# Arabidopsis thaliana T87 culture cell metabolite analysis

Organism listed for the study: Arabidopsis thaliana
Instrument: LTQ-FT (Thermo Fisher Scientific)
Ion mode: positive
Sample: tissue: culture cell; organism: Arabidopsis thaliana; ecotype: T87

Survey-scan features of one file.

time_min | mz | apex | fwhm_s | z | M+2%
28.79 | 883.635 | 5.8e4 | 15 | - | -
28.79 | 883.583 | 5.7e4 | 14 | - | -
28.80 | 1119.003 | 2.3e5 | 9 | - | -
28.80 | 1202.224 | 1.8e5 | 14 | - | -
28.80 | 1291.161 | 1.5e5 | 12 | - | -
28.80 | 1199.363 | 1.4e5 | 7 | - | -
28.80 | 987.770 | 1.2e5 | 18 | - | -
28.80 | 1290.852 | 8.7e4 | 15 | - | -
28.80 | 988.597 | 8.6e4 | 9 | - | -
28.80 | 1398.343 | 8.5e4 | 7 | 3 | -
28.80 | 989.183 | 8.4e4 | 6 | - | -
28.80 | 932.503 | 8.1e4 | 11 | 3 | -
28.80 | 1049.693 | 7.4e4 | 15 | - | -
28.80 | 883.792 | 7.3e4 | 5 | - | -
28.80 | 989.889 | 7.3e4 | 18 | - | -
28.80 | 1051.695 | 7.1e4 | 5 | - | -
28.80 | 1050.628 | 6.9e4 | 7 | - | -
28.80 | 1050.878 | 6.9e4 | 8 | - | -
28.80 | 1053.884 | 6.2e4 | 7 | - | -
28.80 | 1399.088 | 4.7e4 | 7 | - | -
28.82 | 1049.444 | 3.3e5 | 7 | 1 | -
28.82 | 1119.204 | 2.9e5 | 6 | 1 | 28
28.82 | 1119.069 | 2.5e5 | 11 | - | -
28.82 | 987.475 | 2.4e5 | 6 | - | -
28.82 | 1198.934 | 2.0e5 | 12 | - | -
28.82 | 1198.789 | 1.6e5 | 9 | 2 | -
28.82 | 987.710 | 1.5e5 | 14 | 1 | -
28.82 | 1199.218 | 1.4e5 | 12 | - | -
28.82 | 1398.588 | 1.2e5 | 9 | - | -
28.82 | 1202.295 | 1.1e5 | 13 | - | -
28.82 | 1049.004 | 1.0e5 | 13 | 2 | -
28.82 | 1291.470 | 9.8e4 | 10 | - | -
28.82 | 1398.925 | 9.3e4 | 8 | - | -
28.82 | 932.560 | 9.2e4 | 14 | 3 | -
28.82 | 883.742 | 8.0e4 | 10 | - | -
28.82 | 1294.781 | 7.3e4 | 6 | - | -
28.82 | 1121.275 | 7.1e4 | 5 | - | -
28.82 | 1203.792 | 6.7e4 | 7 | - | -
28.82 | 1055.134 | 4.8e4 | 7 | - | -
28.83 | 1052.195 | 2.1e5 | 6 | - | -
28.83 | 1202.081 | 1.7e5 | 18 | - | -
28.83 | 987.829 | 1.6e5 | 10 | - | -
28.83 | 1052.070 | 1.6e5 | 15 | - | -
28.83 | 1122.341 | 1.3e5 | 10 | - | -
28.83 | 932.671 | 1.3e5 | 6 | - | -
28.83 | 1398.422 | 1.2e5 | 8 | - | -
28.83 | 1294.241 | 1.2e5 | 14 | - | -
28.83 | 990.302 | 1.1e5 | 14 | - | -
28.83 | 1199.435 | 9.2e4 | 8 | - | -
28.83 | 1120.871 | 9.0e4 | 8 | - | -
28.83 | 989.003 | 9.0e4 | 6 | - | -
28.83 | 1201.219 | 8.8e4 | 11 | - | -
28.83 | 1124.537 | 8.5e4 | 8 | - | -
28.83 | 989.418 | 7.8e4 | 14 | - | -
28.83 | 883.953 | 7.7e4 | 7 | - | -
28.83 | 1122.409 | 7.7e4 | 18 | - | -
28.83 | 1202.509 | 7.4e4 | 18 | - | -
28.83 | 1002.899 | 5.9e4 | 10 | - | -
28.83 | 1402.508 | 4.8e4 | 12 | - | -
28.85 | 1051.883 | 2.3e5 | 7 | - | -
28.85 | 1122.075 | 2.2e5 | 8 | 1 | -
28.85 | 987.592 | 2.2e5 | 6 | - | -
28.85 | 1122.275 | 1.8e5 | 9 | - | -
28.85 | 1122.008 | 1.7e5 | 9 | - | -
28.85 | 990.185 | 1.6e5 | 9 | - | -
28.85 | 1205.144 | 1.3e5 | 5 | - | -
28.85 | 1398.508 | 1.2e5 | 12 | - | -
28.85 | 1125.079 | 1.1e5 | 11 | - | -
28.85 | 1050.688 | 9.9e4 | 6 | - | -
28.85 | 935.286 | 6.7e4 | 10 | - | -
28.85 | 1205.370 | 5.8e4 | 18 | - | -
28.86 | 1294.397 | 1.6e5 | 5 | - | -
28.86 | 1048.942 | 1.1e5 | 14 | - | -
28.86 | 1201.866 | 1.0e5 | 5 | 2 | -
28.86 | 991.950 | 5.6e4 | 5 | - | -
28.88 | 1051.946 | 2.2e5 | 7 | - | -
28.88 | 990.007 | 1.8e5 | 12 | - | -
28.88 | 987.417 | 1.7e5 | 14 | - | -
28.88 | 1201.936 | 1.5e5 | 5 | - | -
28.88 | 1118.870 | 1.2e5 | 14 | - | -
28.88 | 1294.701 | 1.1e5 | 14 | - | -
28.88 | 990.362 | 1.0e5 | 13 | - | -
28.88 | 1124.814 | 8.6e4 | 5 | - | -
28.88 | 1120.473 | 7.0e4 | 7 | - | -
28.88 | 1053.129 | 6.3e4 | 14 | - | -
28.88 | 990.540 | 5.5e4 | 7 | - | -
28.89 | 1294.548 | 1.7e5 | 7 | - | -
28.89 | 990.067 | 1.5e5 | 5 | - | -
28.89 | 1202.009 | 1.4e5 | 14 | - | -
28.89 | 990.125 | 1.3e5 | 10 | - | -
28.89 | 1054.762 | 1.1e5 | 6 | - | -
28.89 | 1294.858 | 1.1e5 | 6 | - | -
28.89 | 935.175 | 8.9e4 | 16 | - | -
28.89 | 935.064 | 8.4e4 | 15 | - | -
28.89 | 1050.942 | 7.8e4 | 9 | - | -
28.89 | 1205.295 | 7.4e4 | 9 | - | -
28.89 | 1402.347 | 7.1e4 | 12 | - | -
28.89 | 990.417 | 5.5e4 | 17 | - | -
28.89 | 1401.010 | 4.5e4 | 8 | - | -
28.91 | 1051.820 | 2.5e5 | 4 | - | -
28.91 | 1121.939 | 1.9e5 | 10 | - | -
28.91 | 1121.806 | 1.1e5 | 15 | 3 | -
28.91 | 1119.608 | 1.0e5 | 13 | - | -
28.91 | 990.244 | 9.9e4 | 16 | - | -
28.91 | 1201.657 | 9.9e4 | 7 | 2 | -
28.91 | 1294.315 | 9.0e4 | 16 | - | -
28.91 | 1402.260 | 8.6e4 | 9 | - | -
28.91 | 1051.129 | 7.8e4 | 8 | 2 | -
28.91 | 989.773 | 6.4e4 | 10 | - | -
28.91 | 1402.093 | 6.0e4 | 6 | 2 | -
28.92 | 1054.700 | 1.1e5 | 10 | - | -
28.92 | 992.833 | 1.0e5 | 6 | - | -
28.92 | 1052.320 | 9.7e4 | 14 | - | -
28.92 | 1051.005 | 7.5e4 | 14 | - | -
28.92 | 935.006 | 7.5e4 | 12 | 3 | -
28.92 | 1205.224 | 6.1e4 | 7 | - | -
28.92 | 1052.946 | 5.8e4 | 5 | - | -
28.94 | 1051.757 | 1.3e5 | 5 | - | -
28.94 | 1201.720 | 1.0e5 | 10 | - | -
28.94 | 1124.877 | 8.9e4 | 8 | - | -
28.94 | 1054.572 | 6.3e4 | 12 | - | -
28.94 | 1297.937 | 4.6e4 | 11 | - | -
28.95 | 989.948 | 1.3e5 | 11 | - | -
28.95 | 935.229 | 1.1e5 | 9 | - | -
28.95 | 1294.164 | 9.8e4 | 7 | - | -
28.95 | 1051.692 | 9.3e4 | 9 | 1 | -
28.95 | 1198.718 | 7.0e4 | 7 | - | -
28.97 | 1121.876 | 1.9e5 | 14 | - | -
28.97 | 1202.438 | 1.0e5 | 7 | - | -
28.97 | 935.120 | 9.7e4 | 6 | - | -
28.97 | 1121.071 | 7.3e4 | 11 | - | -
28.97 | 992.775 | 7.1e4 | 9 | - | -
28.97 | 1054.947 | 6.7e4 | 15 | - | -
28.97 | 1055.136 | 6.0e4 | 7 | - | -
28.98 | 1294.627 | 9.7e4 | 18 | - | -
28.98 | 1201.862 | 6.0e4 | 13 | - | -
28.98 | 1050.317 | 5.8e4 | 7 | - | -
28.98 | 987.948 | 4.9e4 | 6 | - | -
29.01 | 294.264 | 1.1e5 | 9 | - | -
29.03 | 1291.390 | 4.3e4 | 7 | - | -
29.06 | 935.288 | 7.3e4 | 10 | - | -
29.06 | 252.217 | 5.7e4 | 7 | - | -
29.07 | 1201.794 | 5.3e4 | 10 | - | -
29.09 | 1290.775 | 4.4e4 | 11 | - | -
29.09 | 1125.074 | 4.1e4 | 5 | - | -
29.10 | 252.217 | 5.2e4 | 16 | - | -
29.10 | 935.393 | 5.0e4 | 4 | - | -
29.23 | 1051.820 | 6.5e4 | 6 | - | -
29.39 | 1291.001 | 4.1e4 | 5 | - | -
29.94 | 586.229 | 4.4e4 | 9 | - | -
29.94 | 551.192 | 4.1e4 | 8 | - | -
30.08 | 302.103 | 4.3e4 | 6 | - | -
30.10 | 302.102 | 4.1e4 | 8 | - | -
30.16 | 987.823 | 4.0e4 | 14 | - | -
30.36 | 987.640 | 6.1e4 | 8 | - | -
30.68 | 294.264 | 1.2e5 | 201 | - | -
31.11 | 987.643 | 4.6e4 | 13 | - | -
31.52 | 805.004 | 4.6e4 | 9 | - | -
31.58 | 1034.622 | 5.1e4 | 13 | - | -
31.64 | 944.700 | 6.1e4 | 10 | - | -
31.66 | 987.505 | 4.5e4 | 6 | - | -
31.66 | 1086.303 | 4.4e4 | 7 | - | -
31.67 | 1143.532 | 6.6e4 | 13 | - | -
31.69 | 1086.204 | 5.2e4 | 17 | - | -
31.70 | 905.254 | 5.1e4 | 10 | - | -
31.70 | 1034.574 | 4.5e4 | 10 | - | -
31.72 | 1143.477 | 5.3e4 | 9 | - | -
31.72 | 944.656 | 4.1e4 | 7 | - | -
31.76 | 1034.717 | 4.3e4 | 8 | - | -
31.78 | 1086.348 | 4.1e4 | 5 | - | -
31.81 | 987.502 | 5.6e4 | 6 | - | -
31.81 | 1143.583 | 4.1e4 | 13 | - | -
31.85 | 1034.623 | 5.8e4 | 9 | - | -
31.87 | 1207.055 | 5.8e4 | 5 | - | -
31.87 | 1086.552 | 5.5e4 | 8 | - | -
31.87 | 987.596 | 4.1e4 | 7 | - | -
31.90 | 905.547 | 9.3e4 | 5 | - | -
31.90 | 1086.252 | 6.5e4 | 6 | - | -
31.93 | 1034.575 | 5.0e4 | 8 | - | -
31.93 | 1086.355 | 4.3e4 | 16 | - | -
31.95 | 1034.717 | 5.8e4 | 7 | - | -
31.96 | 987.503 | 5.1e4 | 5 | - | -
31.98 | 1207.061 | 5.9e4 | 6 | - | -
31.98 | 1086.404 | 5.2e4 | 8 | - | -
31.98 | 1034.669 | 5.0e4 | 15 | - | -
32.03 | 944.784 | 4.7e4 | 13 | - | -
32.04 | 869.164 | 4.9e4 | 8 | - | -
32.05 | 1034.765 | 6.8e4 | 13 | - | -
32.07 | 862.931 | 5.9e4 | 8 | - | -
32.16 | 905.378 | 5.0e4 | 7 | - | -
32.16 | 1036.675 | 4.7e4 | 10 | - | -
32.16 | 905.502 | 4.2e4 | 17 | - | -
32.18 | 1035.567 | 5.3e4 | 5 | - | -
32.18 | 944.829 | 5.3e4 | 30 | - | -
32.19 | 944.961 | 4.3e4 | 12 | - | -
32.21 | 987.779 | 5.9e4 | 15 | - | -
32.21 | 944.656 | 4.3e4 | 9 | - | -
32.22 | 987.594 | 6.5e4 | 18 | - | -
32.22 | 944.741 | 4.6e4 | 9 | - | -
32.24 | 1143.529 | 5.8e4 | 5 | - | -
32.27 | 905.587 | 6.9e4 | 6 | - | -
32.27 | 1086.404 | 6.1e4 | 12 | - | -
32.27 | 905.423 | 5.8e4 | 6 | - | -
32.27 | 944.698 | 5.0e4 | 15 | - | -
32.33 | 992.442 | 7.2e4 | 6 | - | -
32.33 | 912.421 | 4.9e4 | 6 | - | -
32.34 | 944.874 | 4.1e4 | 13 | - | -
32.36 | 987.865 | 8.3e4 | 8 | - | -
32.36 | 1143.426 | 4.7e4 | 22 | - | -
32.37 | 1086.257 | 4.7e4 | 11 | - | -
32.39 | 1143.265 | 4.3e4 | 10 | - | -
32.45 | 1143.527 | 7.5e4 | 6 | - | -
32.45 | 1086.304 | 4.8e4 | 15 | - | -
32.45 | 1034.431 | 4.2e4 | 12 | 3 | -
32.51 | 987.596 | 5.5e4 | 9 | - | -
32.51 | 1034.719 | 5.4e4 | 9 | - | -
32.54 | 1086.354 | 6.1e4 | 15 | - | -
32.56 | 944.788 | 4.3e4 | 6 | - | -
32.59 | 944.831 | 4.8e4 | 9 | - | -
32.60 | 987.823 | 5.7e4 | 6 | - | -
32.63 | 294.264 | 1.1e5 | 17 | - | -
32.68 | 1086.404 | 4.1e4 | 7 | - | -
32.70 | 1143.373 | 5.4e4 | 12 | - | -
32.71 | 987.637 | 4.9e4 | 9 | - | -
32.74 | 905.378 | 4.2e4 | 10 | - | -
32.87 | 1034.673 | 6.1e4 | 12 | - | -
32.90 | 987.729 | 4.8e4 | 9 | - | -
32.90 | 1143.319 | 4.1e4 | 7 | - | -
32.94 | 1143.426 | 4.4e4 | 13 | - | -
32.94 | 1086.303 | 4.0e4 | 16 | - | -
33.03 | 1034.526 | 4.0e4 | 14 | - | -
33.08 | 905.297 | 4.5e4 | 9 | - | -
33.11 | 1035.623 | 4.7e4 | 6 | - | -
33.17 | 987.685 | 4.4e4 | 15 | - | -
33.19 | 987.865 | 4.6e4 | 15 | - | -
33.19 | 1086.304 | 4.5e4 | 16 | - | -
33.22 | 1034.956 | 4.1e4 | 23 | - | -
33.28 | 1034.479 | 4.5e4 | 16 | - | -
33.33 | 905.460 | 4.8e4 | 8 | - | -
33.36 | 1143.635 | 4.8e4 | 6 | - | -
33.40 | 1034.618 | 4.3e4 | 6 | - | -
33.45 | 905.418 | 5.2e4 | 7 | - | -
33.45 | 1143.425 | 4.4e4 | 6 | 1 | -
33.47 | 1143.530 | 4.9e4 | 8 | - | -
33.48 | 1086.454 | 4.6e4 | 15 | - | -
33.71 | 987.592 | 5.0e4 | 5 | - | -
